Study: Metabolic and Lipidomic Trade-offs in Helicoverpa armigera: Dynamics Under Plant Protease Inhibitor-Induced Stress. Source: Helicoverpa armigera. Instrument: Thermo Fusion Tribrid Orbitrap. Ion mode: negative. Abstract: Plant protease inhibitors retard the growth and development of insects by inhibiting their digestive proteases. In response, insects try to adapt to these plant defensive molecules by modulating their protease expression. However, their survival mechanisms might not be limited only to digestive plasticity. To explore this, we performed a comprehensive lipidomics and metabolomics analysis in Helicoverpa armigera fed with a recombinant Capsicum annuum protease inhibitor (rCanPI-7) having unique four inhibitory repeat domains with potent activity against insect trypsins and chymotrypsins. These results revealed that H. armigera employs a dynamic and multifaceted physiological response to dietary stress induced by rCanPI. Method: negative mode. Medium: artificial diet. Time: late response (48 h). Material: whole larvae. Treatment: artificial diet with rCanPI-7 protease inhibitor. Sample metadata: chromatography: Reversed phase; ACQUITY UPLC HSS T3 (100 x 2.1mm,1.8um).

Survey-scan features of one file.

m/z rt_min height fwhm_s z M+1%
733.5793 11.96 9.7e3 14 - -
207.6487 11.99 4.8e4 23 2 14
347.1724 11.99 3.2e4 13 - -
847.5831 11.99 3.0e4 32 1 48
200.5989 11.99 1.5e4 20 - -
828.6304 12.02 4.6e4 16 - -
776.5668 12.02 4.3e4 20 1 58
207.7746 12.02 1.6e4 16 - -
831.5205 12.05 1.3e4 21 - -
598.5444 12.08 9.6e4 14 1 46
863.5236 12.08 3.4e4 34 - -
637.5071 12.08 1.9e4 13 1 49
830.6814 12.08 1.8e4 30 - -
914.5563 12.08 1.7e4 31 - -
831.6669 12.08 1.3e4 21 - -
607.4968 12.08 1.1e4 36 - -
663.5227 12.11 4.9e4 14 1 39
744.5962 12.11 3.5e4 14 - -
561.4902 12.11 3.0e4 36 1 54
582.5479 12.11 1.4e4 16 1 48
703.5795 12.11 9.7e3 14 - -
467.4118 12.14 7.0e4 14 1 36
818.6403 12.14 6.2e4 14 1 39
924.5972 12.14 5.5e4 34 - -
714.5472 12.14 4.4e4 16 - -
800.6293 12.14 4.4e4 16 1 45
672.5813 12.14 1.7e4 14 1 51
594.5488 12.14 1.3e4 14 - -
687.4715 12.14 1.3e4 22 - -
898.5294 12.14 1.0e4 22 - -
613.5505 12.17 9.5e4 9 1 12
820.5504 12.17 8.6e4 18 1 45
606.5498 12.17 5.8e4 18 1 42
720.5426 12.17 5.5e4 18 1 45
564.5370 12.17 3.6e4 14 1 37
830.6560 12.17 3.4e4 16 - -
778.5767 12.17 2.2e4 16 - -
745.5899 12.17 1.2e4 18 - -
960.5533 12.17 1.1e4 22 - -
618.5246 12.17 1.0e4 20 - -
535.4001 12.17 1.0e4 11 - -
807.6255 12.20 6.9e4 18 1 47
642.5254 12.20 4.6e4 20 1 48
880.5314 12.20 4.3e4 25 1 52
610.5739 12.20 4.0e4 14 1 50
610.5819 12.20 1.9e4 13 - -
783.5645 12.20 1.6e4 18 1 51
708.5428 12.20 1.1e4 13 - -
610.5900 12.20 1.0e4 14 - -
1161.7365 12.23 1.9e4 38 1 73
888.5334 12.23 1.6e4 13 - -
630.5249 12.23 1.3e4 18 - -
969.5788 12.23 1.1e4 22 - -
649.5543 12.23 1.0e4 14 - -
838.5573 12.26 9.7e4 16 1 50
808.5486 12.26 8.9e4 13 1 48
678.5310 12.26 5.9e4 16 1 41
1188.7520 12.26 5.5e4 27 - -
627.5315 12.26 4.3e4 22 1 43
716.5613 12.26 2.5e4 13 - -
882.6232 12.26 1.7e4 23 1 56
910.6248 12.26 1.6e4 13 - -
635.5637 12.26 1.2e4 20 - -
771.6165 12.26 1.2e4 18 - -
758.5913 12.26 1.2e4 14 - -
802.6411 12.26 1.2e4 14 - -
888.5546 12.29 4.7e4 31 1 52
792.5768 12.29 3.9e4 14 1 57
725.6123 12.29 2.6e4 16 - -
858.7214 12.29 2.2e4 20 1 57
704.5502 12.29 1.6e4 27 - -
692.4508 12.29 1.0e4 11 - -
957.5438 12.29 9.8e3 27 - -
974.5349 12.29 9.6e3 9 - -
684.5797 12.29 9.5e3 22 - -
886.5796 12.32 8.8e4 14 1 53
293.2125 12.32 7.2e4 27 - -
1034.5558 12.32 6.3e4 23 1 59
906.5469 12.32 2.6e4 20 - -
979.5606 12.32 2.1e4 18 - -
809.5951 12.32 1.9e4 21 1 54
930.5070 12.32 1.7e4 25 1 48
810.5641 12.35 5.3e4 13 1 48
602.5297 12.35 4.8e4 11 1 31
955.5992 12.35 2.8e4 18 1 64
717.5937 12.35 2.6e4 11 1 56
678.5688 12.35 2.5e4 16 1 64
779.5840 12.35 2.5e4 23 - -
851.6207 12.35 2.3e4 13 1 67
954.5672 12.35 2.2e4 16 1 51
967.5992 12.35 2.1e4 16 1 90
894.5489 12.35 1.9e4 36 1 62
876.5342 12.35 1.8e4 14 1 43
1008.5396 12.35 1.8e4 18 - -
688.5663 12.35 1.1e4 22 - -
1024.5282 12.35 1.1e4 21 - -
899.6111 12.38 9.5e4 14 1 52
698.5950 12.38 9.1e4 13 1 46
1102.5431 12.38 2.6e4 23 1 54
826.6444 12.38 2.0e4 14 1 48
